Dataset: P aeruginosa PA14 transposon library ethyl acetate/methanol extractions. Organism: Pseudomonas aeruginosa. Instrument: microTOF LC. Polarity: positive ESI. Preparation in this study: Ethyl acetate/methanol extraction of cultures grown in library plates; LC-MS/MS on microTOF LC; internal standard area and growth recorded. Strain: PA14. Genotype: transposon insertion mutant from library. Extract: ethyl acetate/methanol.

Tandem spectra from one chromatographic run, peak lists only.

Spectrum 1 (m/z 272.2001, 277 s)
'272.200' '100' | '270.183' '48' | '159.067' '39' | '184.074' '23' | '175.061' '22' | '185.081' '18' | '172.073' '17' | '186.086' '9' | '188.067' '8' | '160.075' '8' | '173.078' '8' | '147.070' '4' | '168.079' '4' | '176.063' '4' | '198.086' '3' | '158.061' '3' | '146.057' '2' | '202.084' '2' | '88.954' '1' | '130.066' '1' | '215.123' '1' | '267.973' '1' | '142.030' '1' | '199.088' '1' | '227.986' '1' | '232.941' '1' | '154.088' '1' | '170.064' '1'

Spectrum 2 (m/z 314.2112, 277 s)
'314.209' '100' | '184.076' '53' | '159.067' '45' | '172.074' '28' | '196.072' '26' | '188.071' '21' | '185.080' '19' | '312.197' '17' | '162.054' '16' | '175.063' '16' | '186.085' '13' | '160.072' '12' | '296.194' '10' | '176.065' '10' | '198.088' '10' | '174.054' '9' | '210.095' '7' | '212.106' '7' | '173.083' '7' | '216.099' '6' | '202.084' '6' | '171.074' '6' | '158.068' '5' | '183.064' '5' | '199.099' '5' | '224.104' '4' | '284.194' '4' | '145.046' '4'

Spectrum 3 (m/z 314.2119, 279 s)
'314.210' '100' | '159.068' '45' | '172.075' '28' | '160.071' '15' | '175.060' '14' | '184.076' '14' | '296.198' '11' | '158.059' '11' | '188.069' '11' | '162.055' '10' | '185.083' '10' | '183.067' '8' | '173.076' '8' | '202.083' '7' | '216.102' '7' | '186.089' '7' | '176.068' '6' | '174.055' '6' | '198.089' '5' | '210.086' '4' | '224.103' '3' | '297.203' '3' | '196.078' '3' | '197.080' '3' | '200.103' '3' | '146.058' '2' | '212.106' '2' | '120.044' '2'

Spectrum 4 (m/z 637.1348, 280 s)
'260.163' '100' | '536.086' '53' | '276.935' '32' | '175.062' '29' | '294.943' '29' | '537.087' '22' | '289.009' '19' | '538.072' '16' | '333.986' '12' | '307.016' '12' | '492.115' '12' | '296.935' '10' | '261.164' '10' | '415.111' '8' | '459.103' '7' | '259.157' '7' | '309.034' '7' | '277.926' '6' | '292.983' '5' | '349.008' '5' | '356.069' '5' | '339.082' '5' | '283.982' '5' | '110.085' '5' | '188.069' '5' | '534.074' '5' | '622.933' '5' | '275.936' '5'

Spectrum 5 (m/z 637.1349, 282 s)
'260.164' '100' | '536.090' '69' | '294.939' '58' | '175.060' '43' | '537.089' '40' | '333.987' '37' | '459.103' '25' | '289.010' '21' | '261.165' '19' | '492.116' '19' | '307.023' '18' | '276.927' '17' | '290.986' '15' | '290.014' '14' | '296.931' '13' | '248.003' '13' | '275.931' '12' | '153.124' '12' | '293.943' '12' | '314.075' '9' | '295.943' '9' | '188.064' '9' | '334.994' '9' | '275.010' '9' | '149.058' '8' | '272.982' '8' | '317.132' '8' | '298.999' '8'

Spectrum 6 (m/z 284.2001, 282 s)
'284.200' '100' | '175.064' '70' | '159.064' '62' | '184.073' '53' | '172.076' '41' | '186.062' '38' | '146.060' '29' | '198.091' '24' | '188.070' '19' | '185.085' '17' | '174.054' '17' | '202.084' '15' | '160.067' '12' | '189.082' '12' | '173.081' '10' | '252.905' '10' | '200.080' '10' | '176.069' '9' | '212.105' '8' | '214.115' '7' | '147.069' '6' | '158.062' '6' | '169.090' '6' | '145.060' '6' | '218.087' '5' | '124.129' '5' | '255.151' '5' | '144.074' '5'

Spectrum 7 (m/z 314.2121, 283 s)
'314.210' '100' | '159.067' '54' | '172.075' '34' | '184.075' '33' | '175.062' '16' | '158.059' '16' | '162.054' '15' | '185.083' '12' | '160.074' '11' | '198.090' '10' | '183.068' '9' | '296.201' '9' | '196.075' '9' | '186.089' '9' | '216.100' '8' | '176.070' '7' | '188.072' '7' | '210.093' '7' | '312.195' '6' | '144.044' '6' | '174.056' '5' | '173.078' '5' | '212.104' '5' | '202.085' '5' | '146.056' '5' | '132.042' '4' | '130.064' '4' | '200.106' '4'

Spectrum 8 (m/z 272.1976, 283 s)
'272.198' '100' | '159.067' '53' | '270.182' '45' | '185.082' '34' | '184.075' '19' | '175.066' '15' | '172.075' '10' | '188.073' '9' | '173.085' '8' | '186.061' '8' | '160.071' '6' | '146.058' '5' | '174.054' '4' | '147.070' '4' | '198.092' '4' | '119.075' '4' | '168.083' '4' | '158.054' '3' | '132.071' '3' | '189.082' '3' | '104.049' '3' | '167.082' '3' | '117.958' '2' | '176.068' '2' | '227.968' '2' | '203.069' '2' | '143.081' '2' | '169.082' '2'

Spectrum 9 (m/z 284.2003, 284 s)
'284.200' '100' | '175.064' '64' | '184.077' '54' | '186.057' '47' | '198.088' '35' | '159.068' '31' | '185.081' '28' | '202.086' '26' | '146.062' '17' | '172.072' '17' | '201.081' '16' | '168.083' '13' | '188.069' '13' | '176.069' '12' | '147.068' '12' | '162.050' '11' | '199.092' '10' | '158.057' '9' | '174.057' '7' | '144.043' '6' | '118.062' '6' | '156.073' '6' | '142.061' '5' | '103.052' '5' | '266.140' '5' | '173.077' '5' | '215.095' '5' | '240.136' '5'

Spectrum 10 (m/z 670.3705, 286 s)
'315.105' '100' | '381.260' '64' | '503.249' '34' | '201.003' '29' | '527.319' '26' | '129.055' '23' | '357.197' '23' | '111.043' '16' | '373.153' '16' | '221.025' '15' | '85.025' '14' | '382.255' '14' | '331.137' '14' | '171.135' '13' | '263.043' '13' | '203.022' '13' | '323.131' '11' | '213.071' '11' | '537.208' '11' | '189.102' '10' | '245.023' '10' | '474.155' '9' | '378.768' '9' | '145.042' '9' | '561.282' '9' | '211.130' '9' | '299.242' '9' | '391.143' '9'

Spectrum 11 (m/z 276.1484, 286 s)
'274.181' '100' | '175.063' '50' | '146.054' '14' | '147.068' '14' | '188.067' '11' | '176.064' '10' | '228.099' '5' | '245.091' '5' | '163.110' '5' | '142.061' '5' | '246.129' '4' | '148.072' '4' | '176.911' '4' | '172.087' '4' | '217.072' '4' | '273.195' '4' | '174.057' '4' | '216.106' '4' | '91.052' '4' | '144.081' '4' | '191.053' '4' | '161.073' '3' | '219.177' '3' | '230.119' '3' | '203.087' '3' | '229.085' '3' | '264.127' '3' | '130.064' '3'

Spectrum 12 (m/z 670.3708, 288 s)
'381.260' '100' | '315.104' '63' | '503.257' '55' | '537.221' '46' | '409.170' '43' | '527.323' '40' | '245.029' '39' | '185.011' '31' | '317.124' '30' | '357.196' '28' | '263.045' '22' | '287.117' '21' | '171.141' '21' | '153.051' '20' | '129.055' '20' | '85.029' '18' | '211.120' '17' | '305.129' '16' | '239.089' '15' | '245.107' '14' | '561.291' '14' | '169.042' '13' | '519.198' '13' | '203.019' '13' | '227.093' '13' | '246.046' '13' | '415.233' '13' | '171.001' '13'

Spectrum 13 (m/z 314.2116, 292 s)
'314.208' '100' | '159.065' '33' | '184.075' '32' | '172.074' '30' | '198.090' '24' | '175.058' '20' | '212.106' '14' | '162.052' '13' | '188.071' '13' | '160.074' '12' | '202.086' '10' | '196.078' '9' | '199.089' '9' | '146.058' '8' | '200.098' '7' | '158.059' '6' | '174.056' '6' | '185.080' '6' | '225.118' '6' | '173.079' '6' | '176.068' '6' | '268.172' '5' | '224.097' '5' | '183.063' '5' | '186.083' '4' | '240.142' '4' | '189.072' '4' | '227.125' '4'

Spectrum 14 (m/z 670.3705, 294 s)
'381.261' '100' | '537.221' '73' | '315.107' '72' | '409.174' '63' | '245.029' '52' | '503.248' '47' | '391.165' '42' | '527.316' '39' | '203.021' '37' | '317.126' '32' | '129.053' '30' | '85.029' '29' | '333.123' '23' | '245.102' '22' | '543.269' '22' | '263.043' '20' | '185.016' '20' | '538.226' '20' | '191.023' '19' | '211.134' '18' | '305.121' '18' | '287.109' '17' | '561.302' '17' | '519.213' '16' | '313.133' '15' | '329.119' '15' | '357.192' '15' | '169.043' '14'

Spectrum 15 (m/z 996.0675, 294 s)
'689.341' '100' | '690.347' '35' | '171.137' '29' | '129.055' '29' | '391.161' '23' | '561.286' '20' | '537.219' '19' | '85.028' '18' | '171.063' '18' | '275.113' '17' | '245.028' '12' | '263.047' '11' | '373.154' '11' | '153.054' '10' | '691.346' '10' | '409.160' '9' | '239.093' '9' | '107.085' '9' | '317.132' '8' | '205.045' '8' | '111.042' '8' | '191.018' '8' | '329.122' '8' | '543.291' '8' | '147.065' '7' | '153.122' '7' | '183.068' '7' | '240.097' '7'

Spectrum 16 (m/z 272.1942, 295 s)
'272.196' '100' | '159.067' '42' | '186.053' '26' | '175.064' '26' | '184.073' '21' | '185.083' '20' | '270.186' '17' | '172.073' '15' | '268.162' '15' | '188.071' '10' | '243.139' '9' | '147.064' '9' | '230.129' '7' | '154.065' '7' | '200.098' '7' | '160.069' '6' | '199.074' '6' | '146.062' '6'

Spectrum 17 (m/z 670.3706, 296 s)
'381.263' '100' | '315.103' '99' | '203.020' '47' | '409.170' '43' | '245.029' '32' | '503.244' '28' | '171.062' '28' | '317.134' '28' | '527.314' '28' | '537.221' '26' | '561.297' '26' | '85.026' '25' | '299.119' '23' | '373.157' '23' | '191.027' '22' | '153.122' '20' | '415.239' '20' | '185.017' '19' | '169.049' '19' | '357.186' '18' | '391.155' '17' | '147.077' '16' | '305.122' '16' | '189.155' '16' | '173.014' '16' | '287.109' '16' | '519.216' '15' | '288.193' '14'

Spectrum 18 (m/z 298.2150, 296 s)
'298.215' '100' | '296.203' '33' | '184.071' '25' | '159.067' '23' | '172.074' '23' | '210.090' '14' | '185.085' '11' | '211.096' '8' | '198.087' '7' | '186.082' '7' | '199.097' '5' | '173.080' '4' | '160.065' '4' | '183.066' '4' | '226.114' '4' | '146.054' '4' | '174.055' '4' | '187.089' '4' | '196.078' '4' | '188.064' '3' | '141.060' '3' | '240.137' '3' | '168.058' '3' | '169.074' '2' | '130.057' '2' | '192.068' '2' | '104.044' '2' | '212.106' '2'

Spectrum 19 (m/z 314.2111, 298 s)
'314.212' '100' | '159.066' '34' | '175.062' '31' | '312.231' '23' | '198.092' '19' | '172.074' '18' | '184.075' '17' | '174.056' '12' | '160.071' '10' | '185.081' '9' | '199.095' '8' | '183.066' '7' | '176.070' '7' | '158.058' '7' | '146.061' '6' | '189.075' '5' | '188.071' '5' | '162.057' '5' | '186.075' '4' | '240.139' '3' | '216.101' '3' | '212.108' '3' | '296.200' '3' | '254.153' '3' | '147.063' '3' | '245.109' '3' | '200.102' '3' | '221.103' '3'

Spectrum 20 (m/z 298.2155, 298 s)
'298.216' '100' | '159.066' '32' | '172.076' '20' | '184.074' '19' | '185.081' '15' | '296.200' '12' | '186.088' '10' | '198.090' '6' | '168.080' '6' | '183.070' '6' | '211.099' '5' | '173.079' '4' | '130.064' '4' | '212.107' '4' | '160.074' '3' | '210.098' '3' | '145.052' '3' | '170.061' '2' | '196.067' '2' | '83.085' '2' | '158.061' '1' | '266.816' '1' | '131.069' '1' | '200.101' '1' | '202.079' '1' | '177.035' '1' | '284.133' '1' | '172.966' '1'

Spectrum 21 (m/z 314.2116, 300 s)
'314.211' '100' | '312.232' '24' | '198.090' '19' | '159.068' '17' | '184.075' '15' | '172.074' '10' | '175.064' '8' | '188.068' '7' | '162.054' '6' | '212.106' '5' | '158.060' '5' | '185.081' '5' | '183.066' '5' | '186.064' '5' | '160.070' '5' | '146.058' '4' | '199.099' '3' | '174.053' '3' | '200.108' '3' | '173.082' '3' | '226.118' '2' | '197.083' '2' | '202.088' '2' | '176.068' '2' | '147.064' '2' | '268.172' '2' | '245.103' '2' | '254.156' '2'

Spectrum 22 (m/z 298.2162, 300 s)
'298.215' '100' | '159.067' '31' | '184.074' '28' | '185.082' '20' | '172.074' '18' | '186.090' '8' | '168.079' '5' | '198.092' '4' | '160.072' '3' | '173.081' '3' | '199.095' '2' | '158.061' '1' | '200.102' '1' | '187.097' '1' | '255.191' '1' | '211.094' '1' | '214.121' '1' | '212.099' '1' | '296.195' '1' | '130.067' '1' | '174.062' '1' | '228.135' '1' | '183.068' '1' | '146.062' '1' | '205.072' '1' | '211.965' '1' | '257.180' '1' | '285.133' '1'

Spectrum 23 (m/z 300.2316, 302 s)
'300.232' '100' | '298.217' '59' | '159.068' '24' | '184.076' '21' | '185.083' '15' | '172.076' '14' | '186.089' '7' | '173.081' '4' | '160.074' '4' | '168.077' '2' | '175.060' '1' | '198.093' '1'

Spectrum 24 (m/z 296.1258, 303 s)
'184.076' '100' | '185.084' '51' | '172.074' '33' | '159.069' '23' | '186.091' '19' | '168.079' '17' | '198.089' '11' | '210.104' '7' | '160.076' '6' | '173.082' '6' | '199.095' '4' | '178.066' '3' | '155.063' '3' | '143.073' '3' | '187.087' '3' | '130.057' '3' | '248.083' '3' | '169.090' '2' | '277.107' '2' | '158.065' '2' | '201.962' '2' | '193.041' '2' | '198.966' '2' | '212.109' '2' | '263.175' '2' | '98.978' '2' | '224.106' '2' | '175.112' '2'

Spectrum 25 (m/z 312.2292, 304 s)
'175.062' '100' | '188.073' '62' | '159.068' '50' | '312.229' '47' | '245.104' '46' | '146.060' '40' | '310.216' '39' | '172.077' '38' | '184.076' '32' | '174.057' '31' | '263.111' '24' | '176.069' '23' | '227.094' '19' | '185.085' '19' | '202.083' '18' | '186.086' '18' | '189.068' '18' | '209.080' '16' | '216.102' '16' | '147.063' '13' | '296.195' '13' | '171.035' '13' | '198.091' '11' | '221.104' '11' | '224.109' '11' | '167.032' '11' | '210.089' '10' | '161.049' '9'

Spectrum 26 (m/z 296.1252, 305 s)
'184.075' '100' | '185.084' '70' | '159.067' '54' | '172.076' '24' | '198.090' '18' | '186.091' '14' | '168.080' '9' | '200.104' '4' | '169.079' '4' | '226.124' '4' | '170.061' '4' | '241.145' '3' | '122.071' '3' | '167.070' '3' | '116.001' '3' | '212.119' '3' | '197.073' '3' | '173.084' '3' | '230.845' '3' | '262.080' '3' | '264.117' '3' | '93.064' '3' | '211.104' '3' | '220.107' '3' | '268.162' '3' | '160.080' '2' | '161.997' '2' | '249.099' '2'

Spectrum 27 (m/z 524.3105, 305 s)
'357.189' '100' | '381.256' '94' | '211.134' '55' | '263.044' '42' | '85.031' '22' | '400.011' '20' | '329.155' '19' | '187.062' '17' | '452.249' '17' | '299.110' '17' | '173.008' '16' | '287.122' '16' | '415.244' '16' | '488.489' '15' | '198.086' '15' | '245.101' '14' | '434.254' '14' | '300.114' '14' | '314.132' '14' | '252.916' '13' | '347.142' '13' | '158.993' '12' | '354.148' '12' | '185.005' '12' | '230.119' '12' | '433.246' '11' | '173.088' '11' | '331.144' '11'

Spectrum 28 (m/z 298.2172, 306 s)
'298.218' '100' | '184.076' '33' | '159.068' '28' | '185.082' '22' | '172.075' '16' | '186.089' '7' | '168.079' '5' | '173.081' '4' | '198.089' '2' | '160.073' '2' | '145.053' '1' | '214.119' '1' | '212.105' '1' | '199.097' '1' | '228.135' '1'

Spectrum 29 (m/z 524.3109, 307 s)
'211.128' '100' | '357.186' '92' | '381.264' '57' | '221.108' '27' | '433.249' '24' | '221.034' '23' | '263.044' '23' | '409.177' '22' | '245.107' '20' | '391.162' '19' | '177.007' '18' | '373.212' '17' | '317.125' '17' | '227.093' '15' | '331.144' '15' | '349.147' '15' | '122.141' '13' | '171.141' '13' | '313.130' '13' | '358.195' '13' | '288.122' '13' | '323.136' '12' | '281.133' '12' | '329.134' '12' | '332.130' '12' | '129.063' '11' | '465.397' '11' | '476.727' '11'

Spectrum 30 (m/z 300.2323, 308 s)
'300.232' '100' | '298.218' '33' | '159.067' '29' | '184.076' '16' | '172.075' '15' | '185.083' '7' | '186.089' '6' | '160.074' '3' | '173.081' '2' | '198.093' '1' | '168.083' '1' | '175.064' '1' | '187.089' '1'

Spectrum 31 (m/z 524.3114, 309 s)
'381.260' '100' | '357.192' '83' | '211.127' '59' | '263.043' '46' | '245.105' '42' | '227.096' '29' | '153.125' '25' | '305.122' '25' | '169.049' '21' | '433.245' '20' | '85.032' '17' | '331.137' '17' | '415.238' '17' | '281.130' '16' | '329.119' '16' | '409.178' '16' | '245.032' '15' | '317.123' '14' | '110.976' '14' | '221.105' '14' | '382.265' '14' | '173.010' '14' | '158.996' '13' | '269.104' '13' | '287.115' '13' | '264.113' '13' | '98.976' '13' | '271.121' '13'

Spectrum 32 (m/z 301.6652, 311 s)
'159.069' '100' | '245.105' '45' | '299.221' '44' | '172.071' '36' | '175.066' '34' | '185.083' '28' | '263.113' '22' | '160.075' '20' | '173.079' '18' | '186.056' '17' | '286.179' '16' | '147.065' '13' | '102.987' '13' | '111.050' '12' | '188.068' '12' | '198.092' '12' | '217.044' '12' | '227.093' '12' | '174.083' '12' | '192.979' '12' | '176.068' '10' | '86.033' '10' | '216.106' '10' | '126.964' '9' | '287.193' '9' | '203.087' '8' | '169.024' '8' | '281.127' '8'

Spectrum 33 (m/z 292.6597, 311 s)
'245.104' '100' | '263.120' '57' | '227.094' '47' | '221.111' '26' | '290.197' '25' | '203.063' '17' | '209.083' '15' | '171.029' '14' | '239.120' '11' | '219.162' '11' | '123.115' '10' | '167.036' '10' | '176.065' '10' | '217.090' '9' | '272.117' '9' | '248.124' '9' | '71.053' '9' | '172.070' '9' | '185.014' '9' | '240.908' '9' | '246.110' '9' | '221.041' '8' | '139.001' '8' | '153.016' '8' | '186.041' '8' | '201.075' '8' | '269.123' '8' | '207.056' '8'

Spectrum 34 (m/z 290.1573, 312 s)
'288.196' '100' | '175.063' '34' | '188.068' '12' | '176.066' '8' | '147.065' '7' | '245.103' '5' | '146.059' '2'

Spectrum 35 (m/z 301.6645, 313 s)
'159.063' '100' | '299.220' '48' | '172.071' '46' | '175.061' '42' | '185.017' '39' | '185.071' '38' | '193.049' '34' | '228.141' '29' | '158.968' '27' | '188.066' '27' | '160.014' '26' | '242.099' '23' | '257.201' '23' | '286.173' '23' | '179.037' '22' | '210.086' '21' | '272.931' '21' | '263.112' '21' | '134.026' '20' | '186.087' '20' | '221.119' '20' | '187.093' '19' | '244.083' '19' | '266.952' '19' | '298.228' '19' | '203.051' '18' | '204.023' '18' | '184.085' '17'

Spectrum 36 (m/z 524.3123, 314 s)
'381.259' '100' | '357.187' '77' | '211.128' '65' | '227.093' '35' | '245.106' '32' | '203.024' '30' | '287.117' '30' | '305.129' '30' | '263.116' '28' | '263.046' '26' | '415.236' '25' | '397.225' '24' | '317.122' '24' | '153.126' '20' | '245.036' '20' | '221.035' '19' | '433.246' '17' | '373.153' '16' | '355.208' '15' | '167.008' '15' | '161.011' '14' | '177.006' '14' | '207.020' '14' | '409.170' '14' | '349.151' '12' | '331.138' '12' | '201.011' '12' | '329.122' '12'

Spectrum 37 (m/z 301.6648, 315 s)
'159.065' '100' | '245.106' '94' | '175.063' '74' | '172.077' '66' | '299.230' '61' | '173.084' '59' | '188.075' '59' | '158.976' '44' | '186.084' '44' | '146.060' '43' | '185.074' '41' | '199.056' '40' | '110.976' '39' | '124.993' '38' | '265.122' '34' | '287.181' '34' | '209.098' '33' | '221.100' '33' | '189.093' '32' | '160.068' '29' | '263.104' '29' | '118.069' '28' | '228.102' '28' | '243.079' '28' | '62.077' '27' | '128.065' '26' | '147.065' '24' | '214.086' '24'

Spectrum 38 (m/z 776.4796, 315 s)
'561.296' '100' | '543.279' '45' | '562.294' '41' | '415.236' '40' | '171.134' '32' | '391.158' '28' | '305.130' '26' | '153.129' '26' | '451.280' '25' | '263.039' '23' | '366.230' '19' | '409.176' '19' | '85.028' '18' | '433.243' '17' | '331.138' '16' | '544.284' '14' | '410.168' '13' | '317.127' '12' | '452.284' '11' | '129.055' '11' | '451.791' '11' | '378.259' '11' | '366.708' '10' | '564.283' '10' | '281.116' '10' | '397.232' '10' | '290.155' '9' | '158.998' '9'

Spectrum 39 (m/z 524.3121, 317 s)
'381.259' '100' | '211.129' '79' | '357.188' '77' | '245.104' '36' | '305.126' '35' | '415.234' '34' | '263.047' '33' | '409.170' '29' | '433.248' '27' | '331.139' '26' | '263.106' '23' | '245.031' '21' | '317.127' '19' | '203.021' '17' | '391.165' '17' | '329.120' '16' | '227.095' '15' | '373.153' '14' | '203.093' '14' | '177.001' '14' | '167.004' '14' | '158.996' '13' | '173.011' '13' | '185.011' '13' | '349.158' '12' | '281.128' '12' | '332.144' '11' | '358.199' '11'

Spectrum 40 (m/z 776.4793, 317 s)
'561.296' '100' | '543.281' '78' | '85.027' '26' | '433.238' '26' | '391.162' '25' | '562.299' '23' | '305.116' '23' | '129.060' '22' | '544.280' '22' | '245.029' '21' | '287.120' '21' | '415.235' '21' | '153.130' '20' | '451.285' '20' | '263.047' '19' | '409.171' '18' | '355.225' '16' | '397.215' '16' | '171.136' '16' | '366.229' '15' | '427.178' '15' | '147.061' '14' | '317.121' '13' | '331.140' '13' | '563.287' '13' | '565.287' '12' | '452.276' '11' | '206.086' '11'

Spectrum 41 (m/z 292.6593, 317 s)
'245.107' '100' | '263.117' '88' | '227.095' '70' | '290.202' '32' | '209.084' '29' | '221.112' '28' | '189.043' '18' | '110.976' '16' | '203.091' '15' | '228.093' '13' | '195.038' '12' | '265.112' '12' | '146.995' '12' | '132.914' '11' | '123.038' '11' | '217.031' '11' | '172.078' '10' | '167.046' '9' | '149.019' '9' | '158.021' '9' | '175.034' '9' | '185.011' '9' | '203.019' '9' | '156.998' '9' | '165.089' '9' | '172.020' '9' | '198.086' '9' | '231.087' '8'

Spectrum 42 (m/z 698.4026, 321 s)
'409.287' '100' | '315.106' '98' | '203.022' '43' | '263.045' '36' | '85.029' '34' | '71.047' '27' | '555.353' '26' | '245.037' '23' | '409.174' '20' | '565.247' '20' | '531.269' '19' | '211.127' '19' | '317.167' '17' | '503.264' '17' | '537.224' '16' | '334.066' '16' | '589.345' '16' | '159.061' '15' | '227.098' '15' | '333.129' '14' | '153.054' '14' | '287.030' '14' | '176.945' '13' | '180.071' '13' | '273.137' '13' | '538.214' '13' | '185.083' '12' | '255.116' '12'

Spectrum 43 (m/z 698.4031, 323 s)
'409.288' '100' | '315.107' '96' | '555.342' '46' | '203.017' '31' | '503.250' '29' | '263.043' '28' | '169.043' '26' | '245.036' '24' | '589.319' '22' | '129.058' '21' | '221.040' '20' | '409.108' '20' | '158.992' '19' | '211.131' '19' | '537.231' '19' | '71.046' '18' | '410.287' '17' | '519.195' '16' | '147.073' '16' | '571.305' '15' | '185.011' '15' | '317.134' '14' | '207.020' '14' | '385.221' '14' | '565.249' '14' | '231.083' '13' | '329.130' '13' | '281.132' '12'

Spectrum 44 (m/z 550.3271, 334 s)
'407.271' '100' | '357.185' '89' | '211.130' '73' | '305.125' '28' | '245.033' '18' | '85.027' '18' | '289.127' '16' | '347.130' '16' | '235.096' '16' | '263.114' '15' | '290.127' '15' | '169.048' '14' | '287.106' '13' | '313.131' '13' | '409.177' '13' | '441.253' '11' | '263.045' '11' | '339.136' '9' | '221.123' '9' | '249.138' '9' | '269.112' '8' | '124.989' '8' | '153.127' '8' | '185.014' '8' | '191.021' '8' | '286.189' '8' | '111.043' '8' | '331.152' '8'

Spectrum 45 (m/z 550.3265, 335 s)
'357.189' '100' | '407.273' '99' | '211.133' '48' | '203.096' '27' | '191.014' '27' | '203.017' '25' | '449.312' '22' | '237.153' '20' | '288.191' '19' | '335.126' '19' | '287.125' '18' | '299.143' '18' | '329.117' '18' | '245.047' '17' | '317.125' '17' | '149.027' '16' | '169.049' '15' | '207.021' '15' | '221.034' '15' | '71.047' '15' | '179.146' '15' | '305.130' '15' | '323.131' '14' | '407.413' '14' | '194.087' '14' | '201.014' '14' | '261.059' '14' | '331.144' '14'

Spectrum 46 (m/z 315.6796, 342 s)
'175.064' '100' | '188.072' '61' | '189.077' '44' | '174.056' '28' | '296.350' '19' | '176.065' '19' | '159.070' '18' | '146.058' '18' | '198.086' '17' | '120.086' '14' | '187.066' '12' | '177.005' '12' | '185.049' '12' | '209.090' '12' | '216.091' '12' | '160.072' '11' | '203.059' '11' | '244.131' '11' | '260.052' '11' | '186.045' '11' | '190.086' '10' | '209.985' '10' | '221.101' '10' | '285.102' '10' | '300.103' '9' | '159.991' '9' | '215.096' '8' | '258.143' '8'

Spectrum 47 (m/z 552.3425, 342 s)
'409.291' '100' | '357.184' '68' | '409.176' '37' | '239.164' '35' | '85.029' '32' | '359.169' '30' | '385.218' '29' | '237.107' '28' | '245.035' '28' | '255.127' '28' | '211.132' '27' | '169.048' '26' | '443.267' '25' | '331.143' '24' | '203.026' '24' | '187.057' '23' | '373.158' '23' | '386.224' '23' | '273.138' '22' | '245.109' '21' | '221.035' '21' | '124.990' '20' | '153.125' '20' | '274.134' '19' | '317.133' '18' | '181.159' '17' | '170.985' '16' | '263.047' '16'

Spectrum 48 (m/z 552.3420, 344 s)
'409.292' '100' | '357.187' '79' | '211.128' '69' | '461.279' '41' | '255.140' '30' | '263.047' '29' | '385.207' '29' | '203.023' '29' | '273.135' '27' | '185.012' '27' | '263.118' '26' | '331.137' '26' | '287.118' '25' | '358.191' '24' | '437.209' '24' | '443.272' '24' | '305.129' '23' | '409.180' '22' | '187.057' '21' | '411.204' '19' | '249.141' '19' | '181.158' '18' | '85.031' '18' | '267.120' '17' | '170.999' '16' | '237.114' '16' | '245.032' '15' | '199.065' '15'

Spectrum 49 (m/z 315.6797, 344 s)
'188.071' '100' | '175.063' '73' | '146.059' '62' | '111.017' '29' | '249.200' '24' | '287.118' '22' | '98.978' '21' | '129.049' '21' | '174.050' '20' | '147.070' '18' | '124.961' '17' | '118.069' '17' | '268.089' '17' | '296.339' '17' | '311.303' '17' | '273.143' '16' | '161.074' '16' | '203.115' '16' | '224.937' '15' | '217.120' '14' | '256.130' '14' | '154.025' '14' | '244.144' '14' | '134.056' '13' | '171.094' '12' | '179.021' '12' | '184.071' '12' | '202.098' '12'

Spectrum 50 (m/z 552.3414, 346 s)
'409.292' '100' | '357.184' '64' | '385.219' '37' | '211.134' '35' | '425.258' '25' | '185.008' '22' | '305.130' '22' | '245.031' '22' | '263.045' '21' | '411.204' '17' | '315.144' '17' | '331.136' '16' | '317.126' '15' | '158.995' '14' | '187.062' '14' | '207.015' '14' | '239.160' '14' | '287.111' '14' | '201.002' '13' | '85.028' '13' | '263.120' '13' | '409.174' '12' | '169.040' '11' | '316.135' '11' | '245.107' '11' | '153.127' '10' | '343.955' '10' | '203.056' '10'

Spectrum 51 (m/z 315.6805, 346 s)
'175.064' '100' | '174.056' '39' | '147.068' '23' | '188.071' '19' | '186.054' '18' | '172.079' '17' | '146.058' '17' | '132.049' '15' | '130.064' '14' | '158.054' '13' | '235.155' '13' | '313.369' '13' | '203.015' '13' | '245.101' '12' | '200.101' '12' | '226.124' '11' | '189.073' '11' | '199.101' '11' | '230.129' '10' | '231.136' '10' | '266.995' '10' | '283.082' '10' | '203.087' '10' | '268.204' '9'
